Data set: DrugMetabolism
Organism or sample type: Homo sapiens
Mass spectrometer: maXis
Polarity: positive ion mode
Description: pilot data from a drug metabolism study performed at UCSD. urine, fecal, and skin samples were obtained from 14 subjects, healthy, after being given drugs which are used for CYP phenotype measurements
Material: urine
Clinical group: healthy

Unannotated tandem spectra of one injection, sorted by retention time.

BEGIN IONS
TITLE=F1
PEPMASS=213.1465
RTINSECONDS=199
85.099 10
121.010 9
125.976 11
127.936 7
130.014 7
154.934 6
165.898 9
213.147 100
END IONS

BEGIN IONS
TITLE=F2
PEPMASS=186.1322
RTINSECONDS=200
79.017 3
89.037 3
93.032 3
121.066 4
122.103 4
125.100 3
127.091 23
144.882 4
145.103 19
145.921 4
146.095 5
163.001 2
163.113 100
163.139 5
163.938 3
164.116 5
179.994 2
181.010 6
181.040 3
181.126 21
183.126 2
186.131 27
END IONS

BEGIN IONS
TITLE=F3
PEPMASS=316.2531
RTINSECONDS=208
105.030 7
143.019 3
149.032 5
149.058 100
150.063 8
183.965 4
214.968 7
222.105 7
222.138 5
223.200 5
252.269 4
255.072 6
257.183 7
260.964 3
267.952 4
274.024 4
274.902 4
276.940 4
277.257 4
314.222 3
END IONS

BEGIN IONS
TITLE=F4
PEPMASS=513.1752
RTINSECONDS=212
109.090 6
164.012 6
180.052 16
184.058 7
219.896 8
244.030 8
245.088 9
246.985 12
279.103 8
299.239 7
302.092 13
302.127 100
303.125 13
303.244 7
317.251 13
330.117 29
420.030 10
451.194 42
452.200 11
473.021 7
485.182 7
513.174 11
END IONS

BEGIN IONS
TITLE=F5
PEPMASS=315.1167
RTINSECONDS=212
115.963 5
118.988 6
149.026 6
149.057 100
150.060 16
170.990 9
196.886 7
203.141 5
212.975 9
213.009 6
220.922 8
255.211 5
257.176 7
262.088 9
270.150 5
284.128 10
285.879 5
291.113 8
292.954 7
293.099 7
297.052 7
300.155 8
END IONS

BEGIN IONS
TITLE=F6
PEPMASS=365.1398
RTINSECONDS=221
80.943 10
164.919 5
178.092 6
183.984 6
262.920 7
267.192 5
299.131 8
317.839 7
318.007 14
332.859 8
342.997 6
365.139 100
END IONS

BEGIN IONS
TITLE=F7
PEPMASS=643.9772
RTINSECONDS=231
83.015 71
118.991 63
127.994 83
303.953 80
314.155 71
328.045 57
337.127 51
338.110 80
370.921 86
390.836 69
419.046 63
436.853 51
493.421 100
517.997 46
542.816 46
546.784 54
574.794 49
591.023 49
603.063 54
603.973 69
621.008 86
625.720 49
END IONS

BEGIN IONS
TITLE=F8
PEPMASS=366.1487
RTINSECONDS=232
187.847 100
198.936 47
232.860 72
276.997 50
291.026 56
312.836 44
319.208 94
END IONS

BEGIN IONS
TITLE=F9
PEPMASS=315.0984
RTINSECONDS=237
118.989 5
149.058 100
150.061 4
163.001 7
173.125 4
213.005 4
232.993 6
250.930 5
256.919 5
258.991 5
275.047 4
313.200 4
315.100 15
END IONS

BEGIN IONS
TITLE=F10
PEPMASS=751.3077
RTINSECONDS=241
337.099 11
346.046 5
434.856 5
437.192 100
438.202 35
438.753 4
439.201 5
515.913 4
544.930 5
556.011 8
570.828 5
583.882 4
589.022 7
600.733 7
625.063 6
649.036 4
657.168 5
676.974 9
692.893 4
700.521 4
729.943 4
736.990 6
END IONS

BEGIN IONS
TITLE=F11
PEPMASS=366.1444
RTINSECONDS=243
151.078 21
167.998 22
192.843 21
196.992 18
203.927 17
218.860 38
232.848 17
240.998 20
278.091 21
283.919 31
324.136 33
325.049 18
329.023 25
359.007 17
366.139 100
END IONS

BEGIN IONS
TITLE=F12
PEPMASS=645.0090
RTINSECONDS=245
226.873 29
255.061 17
294.996 18
316.111 17
321.226 20
342.851 20
392.915 20
408.920 20
461.016 20
463.037 20
469.063 33
527.100 31
535.444 20
539.050 22
559.937 27
574.792 23
580.769 18
585.012 20
587.085 36
602.009 25
605.060 20
645.010 100
END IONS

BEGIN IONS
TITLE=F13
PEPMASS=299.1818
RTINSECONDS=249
99.984 8
196.964 5
219.200 6
230.121 9
230.977 5
246.162 11
251.945 8
252.133 9
253.154 5
256.916 6
257.254 9
283.935 10
294.960 6
299.183 100
END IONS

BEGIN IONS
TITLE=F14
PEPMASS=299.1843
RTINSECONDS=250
151.100 9
229.027 5
239.094 6
240.959 7
241.023 6
253.178 9
257.030 7
262.931 7
268.960 9
274.974 6
283.042 6
297.125 7
299.185 100
END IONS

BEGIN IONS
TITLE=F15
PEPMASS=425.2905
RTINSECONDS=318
80.941 4
217.126 5
225.112 8
298.927 4
315.793 7
355.853 4
368.838 8
372.251 4
409.347 4
423.161 5
425.290 100
END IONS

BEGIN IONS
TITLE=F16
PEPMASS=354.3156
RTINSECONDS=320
78.005 11
78.995 9
93.031 9
95.010 8
101.039 7
113.074 18
114.069 7
131.084 11
145.103 9
147.081 8
163.036 8
248.206 7
260.986 8
295.291 11
313.291 40
314.303 9
315.068 7
331.303 100
332.305 8
333.277 9
349.314 10
354.317 67
END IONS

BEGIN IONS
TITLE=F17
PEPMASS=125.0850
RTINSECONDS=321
115.961 22
119.970 21
125.082 100
END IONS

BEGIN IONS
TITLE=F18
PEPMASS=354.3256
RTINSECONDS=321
79.016 7
111.972 7
121.066 18
127.091 16
129.071 11
131.086 16
147.084 14
148.085 7
198.999 13
205.161 7
209.980 8
213.227 10
271.245 8
287.873 7
289.840 8
313.290 53
328.893 10
331.300 100
332.268 8
332.306 25
333.306 19
351.830 7
END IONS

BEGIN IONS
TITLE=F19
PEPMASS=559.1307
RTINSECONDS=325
223.066 2
224.065 1
225.063 4
227.047 1
285.013 1
286.016 1
287.015 1
297.090 1
300.056 1
301.061 1
305.870 1
355.071 1
356.057 2
357.066 4
358.070 2
371.105 2
372.105 3
373.102 7
373.142 2
374.099 2
376.100 1
559.132 100
END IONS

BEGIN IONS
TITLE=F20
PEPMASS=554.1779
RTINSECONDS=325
223.064 64
224.064 24
225.041 27
267.003 10
281.053 17
283.032 10
285.011 17
297.085 19
298.084 7
299.061 59
300.062 9
303.019 8
355.072 84
356.071 41
357.072 13
359.035 11
371.099 100
372.106 50
373.097 27
503.109 6
550.638 8
551.628 25
END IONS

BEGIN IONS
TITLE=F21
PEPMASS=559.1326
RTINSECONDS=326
208.021 2
209.030 1
223.061 2
225.061 5
281.063 1
285.008 1
297.090 3
336.896 1
356.083 1
357.066 11
358.080 2
371.101 6
372.105 6
373.099 8
374.097 3
376.123 2
391.188 1
433.065 1
494.985 1
495.936 1
549.362 2
559.131 100
END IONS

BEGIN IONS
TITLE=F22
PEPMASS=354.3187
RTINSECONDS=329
77.000 12
79.017 8
95.010 16
103.052 8
105.025 9
111.112 7
117.072 16
121.064 6
129.074 9
131.087 28
147.096 8
203.075 7
297.145 7
298.188 8
303.268 8
313.244 7
313.290 36
314.302 25
331.304 100
332.305 12
351.829 8
354.319 47
END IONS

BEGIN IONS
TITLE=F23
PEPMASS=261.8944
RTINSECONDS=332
117.944 57
132.979 60
138.088 67
148.057 70
215.886 70
217.106 80
230.861 100
253.912 63
260.124 87
END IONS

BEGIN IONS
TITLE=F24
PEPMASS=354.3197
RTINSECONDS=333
79.017 9
96.013 17
111.111 9
117.074 15
131.076 14
132.087 9
133.969 8
147.082 17
149.098 9
174.141 12
181.128 12
208.834 8
275.239 9
276.251 9
313.292 54
314.299 12
315.287 8
331.306 100
331.713 10
332.306 30
349.313 21
354.318 96
END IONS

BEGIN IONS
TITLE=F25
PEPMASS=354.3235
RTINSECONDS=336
75.020 9
77.000 24
97.057 8
99.061 9
100.063 8
112.062 10
113.077 8
117.069 23
121.061 10
131.092 17
135.075 10
149.097 13
151.101 10
215.191 9
293.286 9
295.287 9
313.297 23
331.303 100
332.304 17
349.325 10
352.356 8
354.320 56
END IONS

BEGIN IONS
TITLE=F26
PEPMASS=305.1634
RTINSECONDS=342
221.943 7
222.885 5
244.885 9
250.892 5
254.902 8
270.910 7
280.904 13
281.876 6
282.896 7
283.896 7
284.858 9
289.072 5
300.915 5
303.141 7
303.236 5
305.159 100
END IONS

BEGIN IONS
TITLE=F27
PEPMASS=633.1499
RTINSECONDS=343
206.128 2
223.067 3
225.056 3
287.003 2
299.069 4
301.052 2
317.095 2
337.103 2
355.070 8
356.068 4
357.070 4
361.023 2
371.103 5
372.097 6
372.133 3
373.097 14
375.083 2
431.088 2
434.273 2
447.118 2
449.125 2
633.151 100
END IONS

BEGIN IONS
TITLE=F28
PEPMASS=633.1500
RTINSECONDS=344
223.066 4
224.061 1
225.062 3
226.046 1
267.013 1
297.082 1
298.084 2
299.067 2
301.059 1
355.069 3
356.071 3
357.069 9
371.100 5
372.103 7
373.096 11
374.099 1
375.093 2
431.085 1
445.122 1
447.115 4
448.118 2
633.149 100
END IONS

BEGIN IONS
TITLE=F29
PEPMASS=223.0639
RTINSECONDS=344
164.030 20
165.085 21
182.957 16
187.958 14
191.001 14
200.969 14
201.966 17
205.054 14
207.038 63
210.987 20
223.063 100
END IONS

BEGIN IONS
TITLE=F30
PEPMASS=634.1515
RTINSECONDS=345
217.105 7
255.056 7
285.013 8
318.090 6
355.056 7
356.081 20
360.082 5
361.056 10
365.016 6
371.087 8
373.101 5
374.071 6
374.106 10
375.091 7
377.017 5
431.102 6
465.090 5
550.240 9
554.252 6
559.392 9
632.570 7
634.151 100
END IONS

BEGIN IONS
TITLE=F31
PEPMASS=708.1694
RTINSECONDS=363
168.039 2
173.067 3
185.077 3
224.072 5
268.999 5
300.069 4
301.059 4
355.070 6
356.045 2
356.074 3
357.069 7
358.069 9
359.063 5
361.045 2
365.143 5
371.098 4
373.103 6
374.107 6
444.704 3
448.130 4
592.841 3
708.169 100
END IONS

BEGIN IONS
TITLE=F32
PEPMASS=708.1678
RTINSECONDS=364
149.132 3
190.900 4
223.060 6
224.061 3
225.043 5
226.059 4
300.061 4
301.043 5
301.062 7
343.009 4
355.073 4
357.075 8
358.068 5
361.027 4
362.037 4
363.014 4
371.106 6
373.095 5
374.101 7
375.097 3
431.089 5
708.168 100
END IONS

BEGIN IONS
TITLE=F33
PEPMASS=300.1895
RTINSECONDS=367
133.082 31
147.078 33
151.098 28
153.076 34
171.100 29
190.110 31
221.982 53
225.103 36
237.078 40
237.882 57
253.132 40
253.181 47
256.047 34
275.915 47
276.926 52
300.188 100
END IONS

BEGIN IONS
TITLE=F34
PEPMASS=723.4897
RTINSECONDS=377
223.067 10
328.158 5
361.275 6
411.815 5
435.018 6
439.210 9
440.209 5
457.093 5
495.270 8
551.335 21
552.342 11
593.108 6
607.392 14
608.397 25
609.402 6
609.804 6
663.454 100
664.453 56
665.453 8
685.436 27
685.503 7
686.445 16
END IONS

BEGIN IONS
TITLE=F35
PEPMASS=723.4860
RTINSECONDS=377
223.064 4
355.068 5
361.281 4
383.137 4
439.209 4
440.206 4
495.266 20
496.269 7
497.256 3
551.331 24
552.326 11
607.393 33
607.446 6
608.392 9
609.402 6
659.050 4
663.454 100
664.461 33
665.458 12
685.440 27
686.441 10
702.963 3
END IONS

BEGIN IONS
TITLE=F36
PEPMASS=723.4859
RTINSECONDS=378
297.092 2
327.083 2
361.275 3
383.145 3
439.204 5
440.210 3
495.268 14
496.266 7
551.328 13
552.336 10
553.347 3
607.390 37
608.393 11
663.454 100
664.456 37
664.537 2
665.464 11
685.435 25
686.431 9
END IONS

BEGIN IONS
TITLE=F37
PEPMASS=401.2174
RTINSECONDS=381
111.118 7
133.973 11
195.142 10
247.932 9
262.052 7
316.813 7
337.012 10
338.986 7
346.994 13
352.683 100
353.179 43
353.679 25
356.181 7
361.688 8
368.004 14
378.002 32
378.997 25
381.696 7
389.715 7
391.994 7
399.208 7
399.298 16
END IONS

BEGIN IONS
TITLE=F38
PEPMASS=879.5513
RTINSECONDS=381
215.087 11
215.121 4
217.038 4
217.105 100
218.107 27
373.218 4
433.297 7
534.204 3
557.204 3
563.094 3
592.820 4
669.358 4
685.442 3
698.664 5
713.313 3
719.363 3
725.773 4
777.363 5
799.969 4
836.023 4
839.319 3
866.312 3
END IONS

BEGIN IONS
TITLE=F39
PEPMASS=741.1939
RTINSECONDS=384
149.042 16
167.056 14
225.040 12
240.097 10
281.054 12
282.057 9
295.101 9
299.063 100
300.067 32
301.062 27
355.068 19
356.069 12
359.027 28
360.021 9
361.026 14
415.035 18
416.038 15
429.087 44
431.093 14
503.109 60
504.114 29
505.107 33
END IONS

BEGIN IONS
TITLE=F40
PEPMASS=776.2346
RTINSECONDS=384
223.062 48
267.000 13
281.053 22
285.012 34
297.085 34
299.060 31
300.063 12
301.055 12
355.071 86
356.071 19
357.066 12
359.029 16
360.032 15
371.102 100
372.106 38
373.104 20
429.099 22
445.123 38
446.118 17
447.128 13
503.110 14
776.231 12
END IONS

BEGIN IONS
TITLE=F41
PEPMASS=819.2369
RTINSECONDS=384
167.051 15
239.094 24
266.992 15
281.050 15
297.080 15
299.063 63
355.073 69
356.072 45
357.067 31
359.027 42
371.102 100
372.106 24
373.107 22
429.094 37
430.086 21
445.119 28
446.116 25
503.112 34
505.094 16
741.190 22
802.243 15
803.224 19
END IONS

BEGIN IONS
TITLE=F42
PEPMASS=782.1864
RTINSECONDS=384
223.063 22
281.054 9
282.048 8
297.084 9
299.064 24
300.047 8
301.068 11
342.029 8
355.067 11
355.916 7
356.080 7
357.067 25
359.073 8
360.028 11
371.111 8
372.103 23
373.104 14
429.083 7
431.077 13
445.121 9
447.126 11
782.191 100
END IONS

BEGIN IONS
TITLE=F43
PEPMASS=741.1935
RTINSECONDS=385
149.042 16
167.057 13
221.085 16
225.041 14
239.094 22
281.055 26
282.056 8
299.062 100
300.061 26
301.061 16
355.072 48
356.074 10
357.073 8
359.029 35
415.037 24
416.041 10
429.088 30
430.090 13
431.086 16
503.109 82
504.107 24
505.102 25
END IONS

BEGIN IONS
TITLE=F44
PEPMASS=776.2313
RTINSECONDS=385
223.064 36
224.067 10
225.044 15
266.998 6
281.030 6
285.011 29
297.083 21
299.059 28
342.012 6
355.069 79
356.066 14
357.067 17
359.029 20
360.038 13
371.103 100
372.100 29
373.093 9
373.113 14
429.091 33
430.100 7
445.120 41
503.107 11
END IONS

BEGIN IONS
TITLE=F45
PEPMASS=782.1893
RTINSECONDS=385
149.049 15
164.896 9
225.039 13
229.035 9
283.059 9
286.006 10
297.077 22
299.061 48
355.066 16
357.069 21
371.099 37
372.103 34
373.099 75
374.095 10
379.055 13
415.986 9
431.093 14
449.134 16
503.102 9
519.322 12
663.463 23
782.190 100
END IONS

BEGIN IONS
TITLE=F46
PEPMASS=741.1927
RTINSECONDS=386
149.041 9
150.040 9
167.054 18
222.089 8
225.052 8
239.096 31
281.053 20
295.104 11
299.063 100
300.065 25
301.065 17
355.072 23
359.035 14
415.038 20
416.037 11
417.035 8
429.090 40
430.064 8
430.096 11
503.106 56
504.108 30
505.106 16
END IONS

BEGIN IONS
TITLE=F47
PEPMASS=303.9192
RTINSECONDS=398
85.097 34
113.055 25
116.954 24
130.048 27
192.885 33
195.902 27
209.899 25
218.904 30
234.894 90
235.873 36
236.907 47
245.074 42
252.901 58
254.903 38
262.069 29
262.889 32
280.902 100
281.911 42
297.919 27
298.916 42
300.911 26
303.919 25
END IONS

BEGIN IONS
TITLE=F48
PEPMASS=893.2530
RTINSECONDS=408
167.053 14
223.064 14
239.096 9
281.054 18
285.010 9
297.083 9
299.062 29
355.071 100
356.072 16
357.068 11
359.031 11
371.101 85
372.108 24
373.103 19
429.085 27
445.122 40
446.117 11
447.122 11
503.106 16
504.106 12
519.141 14
577.133 11
END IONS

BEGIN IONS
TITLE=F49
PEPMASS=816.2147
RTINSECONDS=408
167.056 12
221.085 12
225.040 10
239.093 41
281.053 16
285.008 18
286.029 11
299.064 73
300.063 10
337.094 9
355.071 100
356.074 34
357.067 11
359.036 12
373.093 8
415.030 13
429.089 16
430.100 11
431.073 10
503.108 19
504.105 12
578.127 9
END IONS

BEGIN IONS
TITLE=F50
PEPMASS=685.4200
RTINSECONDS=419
101.065 8
111.113 10
114.065 11
209.082 9
223.073 9
337.112 15
367.286 10
428.689 10
494.735 10
513.254 33
569.319 35
570.330 20
571.328 9
590.016 10
625.326 19
625.382 100
626.372 47
627.382 15
647.359 17
660.020 9
663.012 9
677.832 9
END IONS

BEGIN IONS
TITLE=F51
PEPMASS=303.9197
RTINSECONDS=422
207.887 27
209.900 24
216.000 22
234.898 47
236.886 30
237.895 42
244.893 27
249.899 21
251.911 38
252.910 95
253.907 30
254.899 39
262.885 81
264.897 28
270.898 34
270.916 34
272.914 30
279.907 30
280.905 100
281.892 22
282.893 46
298.910 56
END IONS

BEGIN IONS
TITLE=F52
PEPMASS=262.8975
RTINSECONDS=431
74.960 2
148.958 2
217.890 2
220.866 2
222.875 2
234.898 2
238.875 4
252.908 3
254.903 3
261.130 100
END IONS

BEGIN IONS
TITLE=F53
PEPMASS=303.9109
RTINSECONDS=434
100.045 9
107.069 8
189.112 9
193.019 12
204.883 10
205.931 8
207.877 7
210.887 9
218.902 15
234.895 35
235.899 10
236.904 11
251.869 12
252.905 19
254.896 19
262.889 37
263.903 8
270.884 9
280.902 100
281.903 17
282.899 30
298.916 25
END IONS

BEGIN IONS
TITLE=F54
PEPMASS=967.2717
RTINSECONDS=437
221.085 18
223.063 20
239.095 22
281.050 17
297.083 18
299.064 32
355.072 78
356.071 40
357.070 17
359.030 24
371.102 100
372.102 57
373.090 20
429.088 43
430.090 45
431.090 18
432.088 20
445.123 50
446.118 44
503.108 15
889.239 19
890.202 14
END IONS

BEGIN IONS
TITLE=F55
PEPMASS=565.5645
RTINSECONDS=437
83.018 12
95.083 11
115.965 11
173.009 9
237.115 12
257.092 9
267.276 13
281.291 10
282.280 100
283.285 8
299.306 39
300.316 10
308.263 11
309.335 19
310.312 84
311.314 29
327.337 52
393.188 10
433.046 8
519.063 10
546.488 12
565.572 99
END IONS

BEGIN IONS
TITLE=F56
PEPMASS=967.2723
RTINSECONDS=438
223.066 13
239.091 10
281.051 12
285.016 14
297.081 10
299.060 15
300.061 12
355.072 67
356.073 31
357.070 24
359.033 30
371.102 100
372.103 32
373.099 18
429.089 77
430.089 24
431.086 11
445.124 46
446.126 24
503.113 16
519.141 10
890.239 12
END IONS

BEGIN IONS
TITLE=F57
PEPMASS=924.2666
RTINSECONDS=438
223.063 38
225.043 19
281.048 16
298.092 17
299.063 50
341.017 27
355.073 74
356.067 28
357.070 43
359.025 36
371.097 100
372.110 23
373.107 31
429.087 30
430.092 33
430.122 17
431.093 19
445.120 31
446.124 36
447.123 17
519.139 16
924.266 22
END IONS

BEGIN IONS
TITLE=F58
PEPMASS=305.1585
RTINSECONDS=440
149.095 3
167.955 2
185.999 2
186.133 3
192.880 3
209.862 2
234.894 6
236.891 4
237.895 3
249.176 3
251.892 3
252.909 10
253.924 3
254.899 4
261.885 3
262.887 6
268.901 3
280.898 13
282.895 7
298.895 3
298.917 3
305.162 100
END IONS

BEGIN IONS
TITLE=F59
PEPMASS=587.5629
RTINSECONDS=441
153.091 23
200.998 27
214.991 18
236.880 17
245.928 18
246.921 22
248.924 23
299.061 18
327.234 20
352.956 18
362.800 22
369.121 22
371.187 18
493.981 36
507.015 25
529.259 18
542.024 18
558.026 36
559.023 18
563.020 18
585.070 35
586.046 100
END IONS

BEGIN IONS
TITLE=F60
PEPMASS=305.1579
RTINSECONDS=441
84.040 3
136.960 3
172.115 4
191.867 3
193.918 2
194.902 4
199.161 4
209.907 3
219.129 3
234.897 7
236.863 2
236.895 6
238.889 3
249.891 2
252.910 3
257.901 3
262.885 4
280.902 15
281.897 7
298.928 3
303.140 3
305.157 100
END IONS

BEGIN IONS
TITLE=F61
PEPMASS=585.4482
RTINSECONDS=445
115.072 10
129.988 15
167.939 12
225.134 14
226.925 15
267.934 13
269.943 14
290.121 10
310.320 11
312.310 11
326.115 17
332.963 9
337.110 13
349.971 11
393.961 9
433.033 10
476.981 10
527.856 10
529.391 11
559.018 20
561.068 10
585.454 100
END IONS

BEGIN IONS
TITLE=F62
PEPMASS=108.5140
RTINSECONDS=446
88.001 100
97.511 86
99.507 66
END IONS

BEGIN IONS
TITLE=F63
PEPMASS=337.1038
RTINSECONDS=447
82.938 3
115.953 3
131.000 4
151.084 2
167.897 3
183.006 3
184.873 3
209.883 4
218.871 3
228.884 3
232.071 3
249.111 3
256.258 3
258.860 5
276.867 7
277.880 4
280.830 2
283.836 3
290.850 2
318.853 3
332.882 2
337.106 100
END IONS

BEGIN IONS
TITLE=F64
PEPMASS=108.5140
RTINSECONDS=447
87.961 42
87.996 100
97.009 100
98.009 58
END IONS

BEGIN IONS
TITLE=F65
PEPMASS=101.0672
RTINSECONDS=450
79.991 8
88.999 5
98.011 6
101.067 100
END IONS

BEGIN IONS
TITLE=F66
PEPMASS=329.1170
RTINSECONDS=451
141.982 5
144.997 5
155.977 5
216.871 5
226.884 6
230.880 6
233.078 5
242.891 6
258.133 6
264.869 10
266.872 8
271.070 11
272.079 5
282.884 6
283.125 5
284.899 7
288.083 7
299.069 61
300.067 7
314.094 44
315.090 6
329.115 100
END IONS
